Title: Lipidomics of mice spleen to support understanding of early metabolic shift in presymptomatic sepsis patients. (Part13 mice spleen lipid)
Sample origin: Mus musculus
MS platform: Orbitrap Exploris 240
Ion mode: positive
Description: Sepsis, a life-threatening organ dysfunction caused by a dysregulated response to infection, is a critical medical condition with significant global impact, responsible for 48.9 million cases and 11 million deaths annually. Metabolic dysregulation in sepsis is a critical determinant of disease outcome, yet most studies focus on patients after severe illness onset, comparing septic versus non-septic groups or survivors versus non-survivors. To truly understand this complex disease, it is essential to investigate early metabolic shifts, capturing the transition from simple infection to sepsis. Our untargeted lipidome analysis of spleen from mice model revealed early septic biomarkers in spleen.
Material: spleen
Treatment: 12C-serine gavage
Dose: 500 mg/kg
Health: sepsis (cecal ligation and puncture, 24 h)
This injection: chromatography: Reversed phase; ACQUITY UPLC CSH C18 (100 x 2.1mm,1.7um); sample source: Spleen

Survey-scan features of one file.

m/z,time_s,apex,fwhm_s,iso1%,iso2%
268.978,756,1.2e6,10,-,-
1086.247,756,8.5e5,13,-,-
223.078,756,6.5e5,11,-,-
832.241,756,6.2e5,10,54,-
790.623,756,1.9e6,27,21,-
356.070,756,7.0e5,11,-,-
810.598,756,6.0e5,27,-,-
1065.135,756,4.9e5,13,-,-
1050.155,756,4.7e5,13,103,-
785.654,757,1.2e6,12,-,-
906.315,757,7.2e5,12,-,-
878.277,757,5.1e5,8,61,-
1073.238,758,2.1e6,11,108,56
1072.235,758,1.8e6,11,-,-
925.326,758,1.5e6,9,24,-
919.310,758,1.4e6,11,-,-
918.311,758,7.7e5,7,-,-
964.301,760,3.8e6,12,-,-
913.233,760,3.2e6,15,-,-
966.301,760,3.1e6,11,63,37
786.659,760,5.9e5,14,-,-
965.303,762,3.1e6,12,-,-
912.236,762,5.6e6,11,-,-
936.271,762,5.4e5,10,84,-
990.188,767,1.5e6,10,-,-
990.238,768,2.5e6,14,-,-
744.194,768,1.8e6,11,-,-
1011.252,768,1.7e6,12,-,-
1010.252,768,1.5e6,12,-,-
847.312,768,5.0e5,9,75,47
1025.264,768,4.5e5,13,-,-
818.279,769,6.9e6,12,72,62
741.195,769,6.7e6,11,73,56
822.277,770,1.0e6,11,36,18
745.193,770,9.2e5,11,34,-
991.239,770,6.1e5,17,-,-
818.566,771,5.1e5,13,60,-
846.310,772,6.5e5,9,-,-
660.554,772,5.6e5,18,-,-
949.199,773,4.7e5,22,-,-
670.265,775,4.8e5,10,39,-
950.201,776,4.6e5,18,-,-
668.263,778,1.2e6,12,69,-
548.540,778,4.6e5,11,38,-
566.551,780,8.1e5,12,39,-
864.648,782,1.1e6,13,51,21
838.633,782,8.4e5,12,55,-
989.186,782,3.0e6,6,-,-
1026.283,783,6.0e6,8,95,89
1005.167,783,4.5e6,7,89,88
990.192,783,3.8e6,7,97,63
1011.326,783,1.0e6,14,71,43
971.207,784,1.3e6,8,51,-
877.161,784,9.9e5,7,-,-
1010.325,784,9.8e5,14,-,-
878.161,784,9.2e5,7,-,-
968.210,784,3.4e6,8,94,-
967.211,784,3.4e6,7,-,-
879.159,784,9.5e5,6,50,32
1018.266,784,7.6e5,7,37,-
1028.182,784,6.1e5,7,-,-
985.371,784,4.6e5,7,-,-
1072.234,785,3.6e6,5,102,86
1049.209,785,2.6e6,6,43,-
1042.226,785,7.6e5,5,99,-
891.210,785,6.0e5,5,-,-
1106.263,785,5.7e5,6,-,-
1161.231,785,4.7e5,6,-,-
814.632,786,2.6e6,14,-,-
1086.249,786,1.7e6,7,99,89
1051.152,786,9.9e5,7,69,42
1148.310,786,8.7e5,6,109,100
1065.133,786,7.6e5,7,91,101
1029.181,786,6.6e5,7,72,44
1050.155,786,6.1e5,6,-,-
892.214,786,5.7e5,5,82,58
720.556,786,5.3e5,6,-,-
1105.173,786,5.3e5,5,97,-
1118.224,787,1.6e6,6,103,-
615.496,788,2.5e6,4,51,-
1176.294,788,1.2e6,5,109,-
1121.223,788,1.2e6,6,43,34
680.480,788,1.1e6,6,-,-
968.311,788,9.2e5,7,62,30
722.528,788,6.3e5,5,73,-
610.541,788,5.9e6,5,43,8
1192.316,788,4.9e6,8,60,43
834.257,788,3.9e6,4,-,-
835.258,788,3.4e6,4,-,-
836.256,788,3.0e6,4,-,-
1254.188,788,2.7e6,5,106,-
1310.251,788,2.4e6,5,129,-
1060.256,788,2.3e6,6,-,-
795.183,788,1.9e6,3,68,-
1162.290,788,1.8e6,5,105,-
800.271,788,1.6e6,2,-,-
952.264,788,1.5e6,3,-,-
954.264,788,1.3e6,3,-,-
870.311,788,1.3e6,3,-,-
631.470,788,1.2e6,3,63,-
1223.327,788,1.1e6,3,87,76
872.310,788,9.9e5,3,-,-
838.254,788,9.4e5,3,-,-
1222.326,788,8.5e5,3,-,-
1284.214,788,6.6e5,3,-,-
818.188,788,6.5e5,3,-,-
664.458,788,6.4e5,8,-,-
1196.311,788,5.8e5,3,-,-
798.180,788,5.7e5,3,-,-
1063.253,788,5.6e5,4,-,-
685.204,788,5.1e5,19,-,-
651.146,789,5.3e6,3,63,45
1254.282,790,2.6e6,3,-,-
824.652,790,2.2e6,7,-,-
778.575,790,1.9e6,8,-,-
388.394,790,2.8e6,9,-,-
268.082,791,4.1e6,5,-,-
415.037,791,2.4e6,5,-,-
1086.323,791,2.1e6,8,-,-
1099.320,792,6.9e6,5,-,-
429.089,792,4.3e6,3,-,-
1057.286,792,4.3e6,4,-,-
281.051,792,3.7e6,5,-,-
1072.546,792,3.2e6,3,-,-
1098.319,792,2.9e6,7,-,-
227.451,792,2.6e6,5,-,-
268.830,792,2.5e6,4,-,-
268.331,792,2.4e6,5,-,-
268.581,792,2.3e6,5,-,-
341.018,792,1.7e6,5,-,-
269.978,792,1.6e6,5,-,-
308.026,792,3.9e6,3,-,-
430.090,792,3.5e6,3,-,-
445.120,792,3.4e6,4,-,-
225.043,792,2.8e6,4,-,-
227.022,792,2.2e6,5,-,-
283.030,792,1.9e6,4,-,-
360.362,792,1.9e6,9,-,-
268.823,792,1.8e6,3,-,-
223.064,792,1.2e6,6,-,-
371.101,793,5.1e6,5,-,-
1088.324,793,2.6e6,7,-,-
1193.317,794,3.3e6,2,-,-
1016.265,794,2.7e6,7,-,-
1087.324,794,2.1e6,7,-,-
1026.283,794,6.5e6,7,101,91
636.556,794,5.6e6,3,39,-
876.303,794,3.6e6,3,77,-
1005.167,794,3.0e6,5,63,46
769.559,794,2.1e6,2,-,-
624.236,795,5.6e6,4,64,45
641.512,795,2.3e6,3,-,-
1010.325,795,1.9e6,3,68,66
890.318,795,1.2e6,3,-,-
768.555,795,1.2e6,3,-,-
834.258,795,4.8e6,5,80,65
1162.225,795,2.1e6,3,-,-
821.853,795,1.7e6,4,-,-
803.591,795,1.5e6,6,-,-
814.475,795,1.2e6,5,-,-
850.670,795,1.1e6,3,-,-
657.486,795,1.1e6,3,-,-
756.563,795,1.1e6,6,-,-
852.500,795,6.2e5,6,-,-
1160.232,796,1.8e6,5,96,-
1104.173,796,1.5e6,3,96,90
767.898,796,1.0e6,5,-,-
618.583,796,1.0e6,3,-,-
828.734,796,8.6e5,5,-,-
781.450,796,8.4e5,4,-,-
825.106,796,8.0e5,9,-,-
780.591,797,2.7e6,4,53,-
799.669,797,2.6e6,5,62,-
764.569,797,1.5e6,6,-,-
832.611,797,1.1e6,6,-,-
389.397,797,1.0e6,14,-,-
792.464,797,8.2e5,6,-,-
844.996,797,7.2e5,10,-,-
1296.343,797,5.6e6,4,127,-
1106.263,797,2.1e6,5,-,-
758.226,797,2.0e6,4,43,-
953.264,797,1.7e6,3,66,-
796.584,797,1.5e6,7,68,78
757.227,797,1.4e6,5,-,-
830.609,797,1.3e6,5,-,-
952.263,797,1.3e6,4,-,-
1353.407,797,1.0e6,4,101,-
837.866,797,1.0e6,3,-,-
776.014,797,9.7e5,6,-,-
1027.179,797,9.5e5,3,92,-
835.867,797,9.5e5,7,-,-
802.248,797,8.8e5,3,-,-
915.679,797,7.6e5,4,-,-
850.624,797,7.6e5,4,-,-
1043.229,797,7.1e5,3,-,-
843.620,797,6.9e5,5,-,-
837.741,797,6.6e5,7,-,-
856.004,797,4.7e5,4,-,-
773.654,798,2.1e6,5,40,-
779.239,798,1.5e6,5,-,-
822.603,798,1.2e6,7,-,-
766.235,798,1.2e6,5,-,-
1017.263,798,1.2e6,5,-,-
799.593,798,1.1e6,10,-,-
792.585,798,9.2e5,3,-,-
764.453,798,7.7e5,4,-,-
628.195,798,7.5e5,12,-,-
816.600,798,7.5e5,3,-,-
788.579,798,7.2e5,8,-,-
787.244,798,6.9e5,7,99,-
827.608,798,6.6e5,5,-,-
748.553,798,6.2e5,3,-,-
1222.325,799,3.2e6,8,120,-
813.684,799,2.4e6,5,-,-
1010.253,799,1.5e6,6,-,-
795.588,799,1.1e6,5,-,-
819.725,799,1.1e6,5,-,-
808.476,799,9.3e5,6,-,-
771.013,799,8.6e5,6,-,-
857.632,799,8.4e5,6,-,-
784.579,799,8.0e5,7,-,-
536.613,799,6.7e6,4,41,-
808.666,799,4.3e6,4,48,-
830.650,799,2.8e6,4,54,-
783.911,799,1.1e6,7,-,-
772.791,799,9.0e5,5,-,-
792.210,799,8.4e5,5,-,-
808.845,799,8.1e5,6,-,-
1149.310,799,7.6e5,5,-,-
814.101,799,6.9e5,6,-,-
753.332,799,5.4e5,3,-,-
806.600,800,1.1e6,10,-,-
817.605,800,9.1e5,9,-,-
777.462,800,7.8e5,5,-,-
841.369,800,7.7e5,6,-,-
776.076,800,7.4e5,5,-,-
636.556,801,2.2e6,5,42,-
983.260,801,2.2e6,3,-,-
982.258,801,2.1e6,3,-,-
641.512,801,1.4e6,3,-,-
1178.194,801,8.3e5,12,111,-
1258.186,801,7.9e5,11,-,-
892.663,801,7.6e5,9,-,-
657.486,801,7.1e5,3,-,-
821.608,801,7.0e5,5,-,-
1314.249,801,5.8e5,8,-,-
610.540,801,1.2e6,3,-,-
819.603,801,1.0e6,7,-,-
1115.356,802,1.9e6,12,-,-
1310.251,802,1.2e6,12,120,-
796.809,802,9.7e5,6,-,-
644.598,802,9.4e5,5,-,-
605.585,802,8.6e5,3,-,-
832.237,802,8.5e5,9,-,-
765.572,802,7.6e5,6,-,-
777.235,802,7.2e5,10,-,-
798.477,802,7.0e5,6,-,-
804.930,802,6.8e5,6,-,-
962.716,802,6.6e5,5,-,-
703.215,802,5.8e5,17,-,-
788.473,802,5.8e5,5,-,-
1227.657,802,4.6e5,3,-,-
1051.153,803,5.4e6,6,64,38
892.298,803,5.4e6,4,-,-
964.301,803,2.7e6,3,93,-
936.269,803,2.0e6,4,87,78
895.297,803,1.8e6,4,54,-
1254.189,803,1.7e6,12,95,-
950.286,803,1.6e6,3,73,63
565.567,803,1.6e6,9,47,-
810.598,803,1.3e6,10,-,-
638.656,803,1.2e6,8,45,-
788.696,803,9.2e5,6,-,-
815.215,803,8.6e5,3,-,-
985.935,803,5.9e5,8,-,-
950.907,803,5.5e5,5,-,-
790.360,803,5.3e5,7,-,-
1259.186,803,5.2e5,7,-,-
1027.179,803,2.3e6,5,-,-
803.036,803,6.4e5,5,-,-
1114.277,803,5.0e5,3,-,-
877.645,803,4.9e5,5,-,-
1162.284,804,5.4e6,6,112,96
1132.275,804,2.5e6,6,104,-
1225.246,804,1.3e6,12,-,-
775.576,804,1.0e6,3,-,-
970.314,804,9.0e5,10,-,-
1045.311,804,7.7e5,5,-,-
1032.172,804,7.6e5,5,-,-
1008.748,804,6.5e5,6,-,-
802.632,804,6.4e5,7,-,-
1329.213,804,5.2e5,10,126,-
748.622,805,6.1e6,5,45,14
1195.313,805,3.2e6,6,49,20
1028.180,805,2.8e6,5,93,54
1070.217,805,1.5e6,4,90,-
985.730,805,8.4e5,5,-,-
795.257,805,8.2e5,8,-,-
803.150,805,7.4e5,6,-,-
832.115,805,6.6e5,5,-,-
1143.206,805,5.4e5,3,-,-
1088.250,805,6.7e6,6,66,37
1050.156,805,5.7e6,5,-,-
1067.132,805,3.4e6,6,57,39
1049.151,805,3.2e6,6,-,-
1065.133,805,3.0e6,6,94,-
804.591,805,2.2e6,5,56,-
937.127,805,1.9e6,4,85,80
794.313,805,1.3e6,3,65,58
802.572,805,1.2e6,3,51,-
1011.168,805,1.1e6,4,-,-
1099.216,805,9.1e5,5,-,-
662.573,805,8.3e5,5,-,-
1181.294,805,7.6e5,6,-,-
739.552,805,6.6e5,12,-,-
1043.775,805,5.9e5,3,-,-
1086.324,805,5.3e5,5,-,-
800.269,806,3.4e6,3,67,55
817.193,806,3.0e6,3,78,67
1255.282,806,2.7e6,14,-,-
799.668,806,1.6e6,5,43,-
1150.306,806,1.5e6,3,69,-
1236.262,806,1.4e6,15,-,-
1148.310,806,1.2e6,3,103,-
953.305,806,1.0e6,3,-,-
1239.262,806,9.6e5,15,-,-
709.515,806,8.6e5,21,-,-
835.221,806,5.2e5,5,-,-
1221.232,806,4.8e5,8,-,-
670.223,806,2.3e6,3,54,47
774.637,806,2.1e6,8,48,-
644.562,806,1.5e6,5,-,-
1271.241,806,8.6e5,9,-,-
649.518,806,8.6e5,3,-,-
1212.266,806,5.8e5,15,-,-
1325.302,806,5.6e5,5,-,-
1235.251,806,5.3e5,3,-,-
971.297,807,2.8e6,3,38,-
1034.380,807,2.3e6,3,97,89
891.212,807,1.4e6,3,75,58
1024.359,807,1.0e6,3,102,-
1269.239,807,1.0e6,11,-,-
801.162,807,9.4e5,5,65,55
723.533,807,8.2e5,17,-,-
627.535,807,7.3e5,3,-,-
685.436,807,6.8e5,17,-,-
866.663,808,1.9e6,6,50,-
1134.786,808,6.0e5,3,74,-
728.265,808,1.4e6,3,44,49
1116.355,808,1.4e6,12,-,-
832.295,808,8.5e5,3,-,-
670.577,809,9.1e5,3,-,-
904.334,809,4.7e5,6,-,-
834.293,809,4.5e5,3,-,-
877.160,810,2.5e6,4,82,77
800.653,810,1.0e6,5,60,-
1117.232,810,5.5e5,3,-,-
1283.294,810,4.9e5,8,-,-
808.892,810,4.5e5,3,-,-
1118.223,810,6.0e6,4,97,89
1084.344,810,4.8e6,3,87,80
1176.292,810,4.3e6,5,94,75
1175.284,810,2.5e6,7,-,-
1141.203,810,2.1e6,4,89,55
1174.287,810,1.9e6,5,-,-
950.203,810,1.2e6,6,80,56
1155.182,810,1.2e6,5,110,-
1042.232,810,9.4e5,6,-,-
1161.265,810,8.7e5,12,-,-
1025.263,810,8.2e5,5,-,-
852.267,810,7.6e5,6,-,-
1348.236,810,6.6e5,12,72,-
718.611,810,5.5e5,3,-,-
724.538,810,4.9e5,3,-,-
1168.281,810,4.5e5,8,-,-
848.272,811,5.2e6,7,-,-
1010.250,811,2.2e6,4,101,-
802.248,811,1.5e6,4,75,83
1103.194,811,1.2e6,6,81,60
1102.017,811,7.4e5,4,-,-
985.343,811,7.2e5,5,-,-
824.653,812,2.8e6,4,49,-
1284.276,812,2.6e6,8,114,-
782.606,812,2.4e6,4,54,-
950.286,812,2.2e6,4,-,-
850.669,812,2.1e6,5,48,-
1222.248,812,1.9e6,5,121,109
708.512,812,1.8e6,19,-,-
722.528,812,1.3e6,19,-,-
1102.192,812,9.4e5,5,-,-
741.195,812,8.8e5,3,-,-
834.220,812,8.0e5,10,71,-
1160.262,812,7.2e5,4,-,-
1226.247,812,6.8e5,3,-,-
1148.252,812,6.5e5,4,-,-
1253.283,812,6.4e6,23,66,41
998.291,812,5.4e6,5,99,88
945.200,812,3.7e6,3,-,-
946.200,812,3.6e6,3,94,53
931.220,812,3.1e6,3,61,-
